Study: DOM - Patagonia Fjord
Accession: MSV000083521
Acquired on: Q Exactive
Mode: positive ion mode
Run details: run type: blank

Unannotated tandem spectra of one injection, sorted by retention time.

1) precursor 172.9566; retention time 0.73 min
- 149.9405, 100
- 128.9508, 53
- 131.9298, 43
- 146.9614, 39
- 90.9033, 35
- 150.0143, 22
- 105.9348, 19
- 123.9454, 18
- 122.0193, 13
- 88.9685, 9
- 167.9510, 6
- 113.9637, 6
- 90.9477, 5
- 149.9609, 5
- 132.0037, 5
- 108.9138, 4

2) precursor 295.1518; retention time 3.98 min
- 295.1517, 100
- 237.1099, 72
- 90.9767, 57
- 158.9641, 27
- 226.9516, 5
- 195.0983, 3
- 179.0677, 3

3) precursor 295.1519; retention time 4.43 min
- 295.1516, 100
- 90.9767, 26
- 158.9642, 13
- 237.1100, 7
- 226.9512, 2
- 231.0542, 1
- 230.9099, 1
- 123.0418, 1
- 277.1417, 1

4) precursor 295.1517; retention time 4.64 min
- 295.1512, 100
- 90.9767, 68
- 158.9643, 27
- 237.1098, 21
- 251.1262, 8
- 195.0992, 6
- 226.9514, 4

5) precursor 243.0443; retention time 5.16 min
- 197.0121, 100
- 215.0228, 27
- 179.0015, 18
- 220.0283, 7

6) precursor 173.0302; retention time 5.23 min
- 150.0142, 100
- 122.0192, 54
- 132.0036, 23
- 99.0033, 10
- 149.9403, 4

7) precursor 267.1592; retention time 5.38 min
- 267.1567, 100
- 209.1174, 79
- 249.1483, 66
- 231.1383, 30
- 191.1070, 30
- 189.1272, 26
- 99.0440, 25
- 207.1385, 22
- 123.0804, 20
- 125.0599, 20
- 149.0963, 19
- 193.0835, 17
- 141.0912, 15
- 167.1068, 15
- 235.0943, 13
- 209.0785, 11
- 95.0856, 10
- 119.0858, 10
- 173.0964, 10
- 135.0808, 10
- 101.0599, 9
- 123.0416, 9
- 139.0750, 9
- 95.0496, 9
- 121.1011, 8
- 109.0651, 8
- 107.0855, 8
- 171.1169, 7

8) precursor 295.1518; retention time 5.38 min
- 295.1515, 100
- 90.9767, 41
- 158.9641, 17
- 237.1097, 12
- 123.0416, 5
- 226.9513, 4
- 221.1149, 2
- 277.1412, 2
- 179.0679, 2

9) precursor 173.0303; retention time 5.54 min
- 150.0142, 100
- 122.0193, 56
- 132.0036, 22
- 99.0033, 9

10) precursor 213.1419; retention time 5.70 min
- 213.1418, 100
- 145.0428, 29
- 195.1312, 19
- 129.0479, 19
- 197.1107, 8
- 179.0998, 6
- 131.0273, 5
- 82.9450, 3
- 84.9599, 2
- 147.0220, 2
- 83.0217, 2
- 113.0163, 1

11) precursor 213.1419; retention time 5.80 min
- 213.1419, 100
- 145.0429, 28
- 129.0479, 21
- 195.1313, 20
- 197.1106, 9
- 179.0999, 6
- 131.0271, 5
- 147.0225, 2
- 82.9449, 2
- 113.0167, 1

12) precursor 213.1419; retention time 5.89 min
- 213.1417, 100
- 145.0427, 31
- 129.0478, 20
- 195.1311, 19
- 197.1104, 9
- 179.0999, 6
- 131.0271, 5
- 147.0219, 2
- 113.0163, 1

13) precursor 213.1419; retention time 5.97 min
- 213.1417, 100
- 145.0428, 30
- 129.0478, 20
- 195.1311, 19
- 197.1104, 9
- 179.0999, 6
- 131.0271, 5
- 147.0221, 2
- 113.0169, 2
- 82.9451, 1
- 97.0647, 1

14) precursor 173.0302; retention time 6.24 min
- 150.0142, 100
- 122.0192, 60
- 132.0036, 24
- 99.0033, 10

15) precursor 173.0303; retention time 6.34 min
- 150.0142, 100
- 122.0192, 59
- 132.0036, 23
- 99.0033, 10
- 173.0302, 4

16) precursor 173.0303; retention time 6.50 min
- 150.0142, 100
- 122.0192, 61
- 132.0035, 21
- 99.0033, 10

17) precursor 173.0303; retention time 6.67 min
- 150.0143, 100
- 122.0193, 57
- 132.0036, 23
- 99.0034, 9
- 173.0302, 4

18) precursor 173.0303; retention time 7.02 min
- 150.0143, 100
- 122.0193, 58
- 132.0036, 23
- 99.0033, 10
- 173.0302, 4

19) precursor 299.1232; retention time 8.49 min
- 299.1222, 100
- 255.1328, 62
- 211.0939, 20
- 123.0418, 14
- 139.0368, 14
- 195.1372, 9
- 137.0572, 6
- 234.9244, 3
- 86.1147, 3

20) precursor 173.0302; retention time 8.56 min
- 150.0142, 100
- 122.0192, 57
- 132.0035, 23
- 99.0033, 11
- 173.0300, 5

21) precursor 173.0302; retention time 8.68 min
- 150.0142, 100
- 122.0193, 60
- 132.0036, 20
- 99.0033, 9
- 173.0301, 4

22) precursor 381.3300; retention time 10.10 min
- 381.3298, 100
- 145.0430, 16
- 129.0479, 15
- 363.3188, 6
- 365.2992, 4
- 347.2866, 2
- 131.0271, 2
- 123.0415, 2
- 113.0168, 2
- 209.0781, 1
- 195.0994, 1
- 147.0222, 1
- 237.1100, 1
- 193.0843, 1
- 137.0574, 1
- 345.2739, 1
- 377.3170, 1
- 223.0948, 1
- 321.1667, 1
- 295.3050, 1
- 121.0628, 1
- 251.7463, 1

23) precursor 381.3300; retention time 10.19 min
- 381.3298, 100
- 145.0429, 16
- 129.0480, 12
- 363.3192, 8
- 365.2977, 4
- 347.2887, 3
- 131.0273, 2
- 123.0415, 2
- 209.0787, 1
- 147.0221, 1
- 113.0167, 1
- 345.2718, 1
- 95.0159, 1
- 137.0572, 1
- 123.0805, 1

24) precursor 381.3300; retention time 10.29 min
- 381.3297, 100
- 145.0428, 17
- 129.0479, 16
- 363.3194, 8
- 365.2991, 3
- 131.0271, 3
- 347.2857, 2
- 123.0417, 2
- 209.0784, 1
- 147.0218, 1
- 307.1533, 1
- 345.2727, 1
- 323.1475, 1
- 113.0164, 1
- 193.0836, 1
- 137.0579, 1

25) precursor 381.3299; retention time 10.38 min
- 381.3298, 100
- 145.0428, 17
- 129.0479, 15
- 363.3192, 7
- 365.2996, 4
- 347.2887, 3
- 131.0272, 2
- 123.0414, 1
- 209.0793, 1
- 193.0840, 1
- 77.0058, 1

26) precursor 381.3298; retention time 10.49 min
- 381.3297, 100
- 145.0429, 15
- 129.0478, 13
- 363.3195, 7
- 365.2997, 3
- 347.2883, 2
- 131.0272, 2
- 209.0787, 1
- 147.0225, 1
- 123.0422, 1
- 95.0160, 1
- 113.0165, 1
- 193.0835, 1
- 321.2037, 1
- 195.0985, 1
- 237.1105, 1

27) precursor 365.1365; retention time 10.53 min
- 365.1365, 100
- 291.2304, 11
- 90.9765, 8
- 305.2448, 8
- 123.0415, 6
- 305.0866, 5
- 307.1533, 5
- 249.1838, 4
- 275.0756, 3
- 245.0629, 3
- 243.0989, 3
- 123.0810, 3
- 91.8643, 3
- 305.1354, 3
- 165.1561, 3
- 235.1277, 3

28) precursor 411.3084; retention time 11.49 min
- 411.3086, 100
- 223.0950, 10
- 209.0789, 8
- 123.0417, 8
- 123.0803, 7
- 193.0838, 6
- 267.1202, 6
- 237.1110, 6
- 281.1391, 4
- 109.1010, 4
- 251.1250, 4
- 279.0756, 3
- 237.1458, 3
- 171.9864, 3
- 260.7550, 3
- 184.8536, 3

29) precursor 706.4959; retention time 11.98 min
- 495.2657, 100
- 439.2032, 65
- 607.3920, 50
- 551.3278, 50
- 383.1407, 31
- 663.4513, 31
- 91.0574, 17
- 327.0780, 15
- 357.0686, 12
- 287.0064, 11
- 361.0271, 10
- 301.0601, 9
- 359.0673, 6
- 286.0088, 6
- 285.0099, 6
- 362.0257, 5
- 167.0551, 5
- 300.0612, 5
- 223.0638, 5
- 356.0701, 5
- 225.0611, 4
- 363.0261, 4
- 93.0543, 4
- 358.0695, 4

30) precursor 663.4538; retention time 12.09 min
- 495.2664, 100
- 439.2021, 63
- 551.3284, 56
- 383.1411, 39
- 607.3931, 36
- 327.0781, 25
- 123.0419, 8
- 495.1985, 7
- 663.4500, 6
- 420.1260, 4
- 602.3820, 4
- 197.0784, 4
- 126.0310, 4

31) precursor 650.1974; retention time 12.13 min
- 217.0713, 100
- 351.0569, 93
- 615.1599, 72
- 573.1128, 71
- 425.0754, 41
- 161.0630, 29
- 143.0527, 10
- 393.1030, 9

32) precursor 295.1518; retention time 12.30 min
- 90.9767, 100
- 158.9642, 48
- 295.1520, 19
- 237.1098, 17
- 226.9518, 9
- 195.0990, 7
- 123.0418, 7
- 179.0678, 7

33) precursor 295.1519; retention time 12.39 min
- 90.9767, 100
- 158.9642, 48
- 295.1519, 18
- 237.1100, 17
- 226.9518, 9
- 179.0678, 8
- 195.0993, 7
- 123.0417, 6

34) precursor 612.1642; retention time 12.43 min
- 299.0619, 100
- 355.0703, 52
- 223.0639, 35
- 225.0431, 32
- 285.0102, 21
- 297.0829, 14
- 91.0574, 11
- 281.0517, 11
- 283.0315, 6
- 227.0221, 5
- 373.0820, 4

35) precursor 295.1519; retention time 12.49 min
- 90.9767, 100
- 158.9642, 48
- 295.1519, 20
- 237.1098, 17
- 226.9516, 9
- 195.0995, 7
- 179.0679, 6
- 123.0416, 6

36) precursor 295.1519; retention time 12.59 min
- 90.9768, 100
- 158.9643, 47
- 295.1522, 19
- 237.1100, 17
- 226.9519, 10
- 179.0678, 8
- 195.0995, 7
- 123.0418, 7

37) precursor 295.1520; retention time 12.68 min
- 90.9768, 100
- 158.9643, 51
- 295.1521, 21
- 237.1100, 16
- 226.9516, 11
- 195.0994, 8
- 179.0680, 7
- 123.0418, 5

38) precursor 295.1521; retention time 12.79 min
- 90.9768, 100
- 158.9643, 49
- 295.1522, 18
- 237.1101, 17
- 226.9516, 8
- 179.0681, 8
- 123.0419, 7
- 195.0994, 7

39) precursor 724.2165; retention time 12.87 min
- 217.0712, 100
- 425.0762, 58
- 647.1302, 28
- 161.0632, 14
- 351.0565, 13
- 291.0900, 10
- 143.0515, 7
- 499.0945, 7
- 153.9939, 5
- 564.9977, 5
- 198.9504, 4
- 198.0691, 4

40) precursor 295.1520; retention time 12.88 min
- 90.9767, 100
- 158.9642, 51
- 295.1520, 18
- 237.1098, 16
- 226.9515, 11
- 195.0993, 7
- 179.0680, 7
- 123.0417, 7

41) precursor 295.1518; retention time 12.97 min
- 90.9767, 100
- 158.9642, 49
- 295.1520, 19
- 237.1099, 17
- 226.9516, 10
- 123.0417, 7
- 195.0994, 7
- 179.0679, 6

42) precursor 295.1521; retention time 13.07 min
- 90.9767, 100
- 158.9643, 49
- 295.1519, 17
- 237.1099, 16
- 226.9518, 10
- 123.0417, 6
- 179.0680, 6
- 195.0993, 6

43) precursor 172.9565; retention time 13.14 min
- 150.0143, 100
- 122.0193, 62
- 149.9405, 59
- 131.9299, 26
- 132.0036, 22
- 90.9033, 21
- 99.0033, 11
- 172.9565, 4
- 167.9511, 4

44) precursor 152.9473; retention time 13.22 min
- 89.0021, 100
- 111.9684, 54
- 98.0073, 30
- 100.0144, 27
- 112.0180, 22
- 117.9596, 19
- 129.9790, 19
- 88.0044, 19
- 135.9702, 13
- 88.9526, 10
- 79.9967, 9
- 101.0111, 9
- 130.0168, 8
- 140.9756, 7
- 97.0098, 6
- 88.0232, 5
- 115.9640, 5
- 102.0219, 4

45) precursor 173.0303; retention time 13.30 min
- 150.0143, 100
- 122.0193, 57
- 132.0036, 21
- 149.9405, 12
- 99.0033, 10
- 131.9298, 5
- 90.9033, 5

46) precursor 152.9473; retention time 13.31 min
- 89.0021, 100
- 111.9684, 74
- 98.0074, 39
- 129.9790, 28
- 100.0145, 28
- 112.0180, 25
- 117.9595, 23
- 88.0044, 21
- 101.0111, 18
- 88.9524, 15
- 130.0166, 14
- 135.9702, 13
- 140.9752, 10
- 97.0095, 9
- 88.0234, 9
- 79.9967, 9
- 109.0192, 5
- 102.0219, 5
- 79.0181, 5
- 138.9800, 4
- 115.9644, 4

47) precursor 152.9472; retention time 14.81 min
- 111.9683, 100
- 130.0166, 65
- 129.9786, 39
- 89.0020, 25
- 88.9525, 24
- 102.0218, 24
- 84.9598, 19
- 93.0698, 16
- 107.0005, 13
- 112.0065, 9
- 94.0005, 8
- 106.9630, 8
- 77.9027, 8
- 79.0548, 7
